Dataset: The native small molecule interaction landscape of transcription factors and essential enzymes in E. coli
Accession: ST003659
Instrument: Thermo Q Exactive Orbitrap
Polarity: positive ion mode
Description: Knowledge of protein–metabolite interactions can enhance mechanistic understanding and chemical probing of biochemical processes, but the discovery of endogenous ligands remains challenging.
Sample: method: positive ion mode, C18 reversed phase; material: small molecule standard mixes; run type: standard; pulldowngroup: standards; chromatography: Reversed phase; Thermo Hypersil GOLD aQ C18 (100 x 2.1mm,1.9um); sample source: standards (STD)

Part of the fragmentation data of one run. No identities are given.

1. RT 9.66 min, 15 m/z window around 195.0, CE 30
57.0706(0.262)
69.0705(0.345)
74.0970(0.436)
95.0858(0.235)
132.1019(0.219)
139.1115(0.260)
156.9982(0.526)
187.0086(1.000)
191.1420(0.197)
195.1740(0.216)

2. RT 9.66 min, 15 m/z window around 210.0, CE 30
80.9484(0.239)
141.0003(0.176)
149.0232(0.163)
160.9166(0.284)
171.0137(0.543)
186.9687(0.357)
187.0085(0.239)
192.9614(0.144)
201.0242(0.926)
202.9635(1.000)

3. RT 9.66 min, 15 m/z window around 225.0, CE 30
81.0704(0.102)
90.9771(1.000)
93.0702(0.144)
95.0495(0.109)
95.0858(0.097)
171.0135(0.127)
185.0296(0.327)
201.0240(0.159)
215.0399(0.450)
224.1278(0.266)

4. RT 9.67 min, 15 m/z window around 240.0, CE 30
57.0707(0.255)
58.0659(0.578)
81.0704(0.218)
91.0581(0.204)
123.1169(0.183)
201.0242(0.193)
223.0633(0.253)
237.0790(1.000)
238.0795(0.227)
239.0705(0.196)

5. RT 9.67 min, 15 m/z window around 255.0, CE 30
57.0706(0.510)
69.0705(0.299)
80.9484(0.339)
90.9770(0.321)
95.0858(0.394)
215.0398(0.404)
218.8676(0.362)
245.0506(0.488)
249.1843(1.000)
251.1251(0.315)

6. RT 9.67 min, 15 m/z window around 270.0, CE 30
51.9407(0.711)
57.0706(0.877)
69.0705(0.369)
71.0862(0.497)
81.0704(0.366)
88.0762(0.692)
95.0858(0.541)
109.1013(0.366)
218.8682(1.000)
220.8844(0.752)

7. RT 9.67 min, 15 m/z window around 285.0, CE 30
51.9407(0.414)
57.0706(0.404)
69.0705(0.337)
102.9484(0.588)
208.8835(0.376)
218.8684(0.826)
220.8840(0.918)
281.2950(0.361)
282.2781(1.000)
284.2943(0.468)

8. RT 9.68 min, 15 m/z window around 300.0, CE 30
57.0705(0.425)
80.9485(0.321)
81.0703(0.313)
90.9772(0.464)
95.0859(0.330)
218.8683(1.000)
219.8691(0.301)
220.8845(0.457)
226.8935(0.307)
236.8784(0.291)

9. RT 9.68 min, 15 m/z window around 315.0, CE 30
57.0707(0.670)
71.0862(0.364)
91.0581(0.311)
93.0371(0.291)
95.0858(0.287)
209.1172(0.332)
237.1116(0.334)
309.2036(0.393)
310.3084(0.359)
313.2733(1.000)

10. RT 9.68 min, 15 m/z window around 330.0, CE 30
57.0707(0.110)
75.0267(0.244)
81.0704(0.075)
93.0371(1.000)
95.0859(0.089)
98.9845(0.094)
218.8681(0.086)
325.2924(0.407)
326.2948(0.112)
327.0780(0.091)

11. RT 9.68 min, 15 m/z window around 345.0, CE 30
57.0707(0.408)
71.0862(0.281)
77.0423(0.506)
91.0579(0.639)
93.0371(0.922)
95.0859(0.208)
329.3231(1.000)
330.3256(0.257)
341.3047(0.636)
342.2632(0.200)

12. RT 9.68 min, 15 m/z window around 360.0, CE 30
57.0707(0.228)
71.0863(0.123)
80.9485(0.133)
90.9772(0.145)
93.0371(0.242)
95.0861(0.156)
341.3046(0.193)
353.2658(1.000)
354.2689(0.269)
355.2781(0.149)

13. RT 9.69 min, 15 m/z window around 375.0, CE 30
57.0707(0.660)
64.9780(0.514)
69.0704(0.564)
80.9483(1.000)
81.0704(0.520)
89.0600(0.590)
90.9774(0.584)
91.0580(0.829)
93.0370(0.900)
95.0859(0.688)

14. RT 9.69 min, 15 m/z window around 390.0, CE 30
57.0706(0.230)
64.9781(0.183)
69.0706(0.205)
71.0862(0.264)
80.9483(0.344)
95.0857(0.180)
149.0233(1.000)
195.1225(0.207)
197.2010(0.345)
377.3529(0.260)

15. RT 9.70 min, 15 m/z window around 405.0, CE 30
57.0706(0.297)
64.9781(0.440)
69.0706(0.496)
80.9484(1.000)
89.0603(0.322)
90.9772(0.387)
107.0526(0.350)
109.1016(0.292)
399.3058(0.438)
399.3492(0.326)

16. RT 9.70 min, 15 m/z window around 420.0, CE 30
57.0706(0.497)
64.9782(0.267)
71.0862(0.914)
80.9484(0.500)
85.1017(0.550)
90.9771(0.241)
119.0857(1.000)
149.0232(0.840)
237.0790(0.457)
417.3442(0.282)

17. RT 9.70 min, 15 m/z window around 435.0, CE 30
64.9781(0.481)
80.9484(1.000)
89.0601(0.783)
90.9771(0.842)
109.1013(0.344)
133.0860(0.329)
226.9513(0.616)
237.0793(0.549)
239.1486(0.597)
429.3211(0.383)

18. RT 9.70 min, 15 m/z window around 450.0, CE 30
57.0707(0.342)
59.0612(0.324)
64.9781(0.596)
71.0861(0.333)
80.9485(1.000)
89.0601(0.491)
90.9770(0.319)
149.0230(0.519)
428.1321(0.525)
443.3353(0.594)

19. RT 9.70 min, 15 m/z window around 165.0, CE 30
89.0714(0.208)
90.9481(0.222)
104.9636(0.244)
109.0650(0.264)
122.9739(0.246)
132.9586(0.485)
157.0177(0.246)
158.0168(0.234)
163.0388(0.206)
163.1115(1.000)

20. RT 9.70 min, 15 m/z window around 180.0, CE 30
51.9408(0.223)
102.9484(0.195)
116.9663(0.393)
119.9511(0.246)
123.0805(0.202)
130.9818(0.321)
132.9588(0.322)
144.9974(0.211)
159.0130(1.000)
163.9769(0.239)

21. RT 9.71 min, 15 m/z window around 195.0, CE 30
57.0706(0.208)
69.0705(0.297)
74.0970(0.386)
81.0705(0.185)
95.0859(0.214)
132.1020(0.207)
139.1116(0.236)
156.9982(0.488)
172.9931(0.242)
187.0086(1.000)

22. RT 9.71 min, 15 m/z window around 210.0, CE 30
80.9484(0.255)
141.0002(0.153)
149.0232(0.148)
160.9167(0.236)
171.0138(0.617)
186.9688(0.330)
187.0086(0.271)
192.9618(0.152)
201.0243(0.871)
202.9635(1.000)

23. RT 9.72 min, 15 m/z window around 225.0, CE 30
90.9771(1.000)
93.0703(0.193)
95.0859(0.130)
165.0544(0.126)
171.0136(0.153)
185.0294(0.372)
187.0088(0.146)
201.0241(0.191)
215.0400(0.543)
224.1279(0.309)

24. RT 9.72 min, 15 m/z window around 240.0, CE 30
57.0706(0.230)
58.0659(0.557)
81.0704(0.205)
123.1169(0.181)
201.0243(0.200)
223.0632(0.246)
231.0350(0.214)
237.0790(1.000)
238.0800(0.217)
239.0705(0.203)

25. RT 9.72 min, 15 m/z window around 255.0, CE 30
57.0706(0.480)
80.9484(0.354)
81.0703(0.302)
90.9771(0.381)
95.0858(0.341)
215.0401(0.452)
218.8685(0.407)
245.0503(0.436)
249.1845(1.000)
251.1251(0.287)

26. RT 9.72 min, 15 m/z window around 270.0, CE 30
51.9408(0.560)
57.0707(0.787)
69.0706(0.326)
71.0862(0.510)
81.0704(0.366)
88.0762(0.609)
95.0858(0.542)
109.1014(0.365)
218.8683(1.000)
220.8845(0.782)

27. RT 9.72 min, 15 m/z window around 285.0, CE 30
51.9407(0.329)
57.0707(0.390)
69.0706(0.329)
95.0859(0.341)
102.9485(0.559)
208.8836(0.402)
218.8684(0.873)
220.8842(1.000)
282.2782(0.849)
284.2943(0.378)

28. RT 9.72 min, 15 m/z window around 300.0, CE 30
51.9408(0.394)
57.0707(0.560)
81.0703(0.310)
90.9771(0.482)
95.0859(0.302)
109.1015(0.322)
218.8683(1.000)
220.8847(0.462)
226.8936(0.329)
236.8789(0.465)

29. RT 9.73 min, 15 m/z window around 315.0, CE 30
57.0707(0.588)
71.0862(0.342)
91.0580(0.304)
93.0371(0.272)
95.0860(0.287)
209.1170(0.393)
237.1118(0.332)
309.2027(0.469)
310.3094(0.320)
313.2734(1.000)

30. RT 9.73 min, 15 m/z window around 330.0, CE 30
57.0707(0.093)
71.0862(0.083)
75.0267(0.257)
93.0371(1.000)
95.0860(0.092)
98.9845(0.115)
218.8677(0.101)
325.2925(0.369)
326.2965(0.128)
327.0786(0.090)
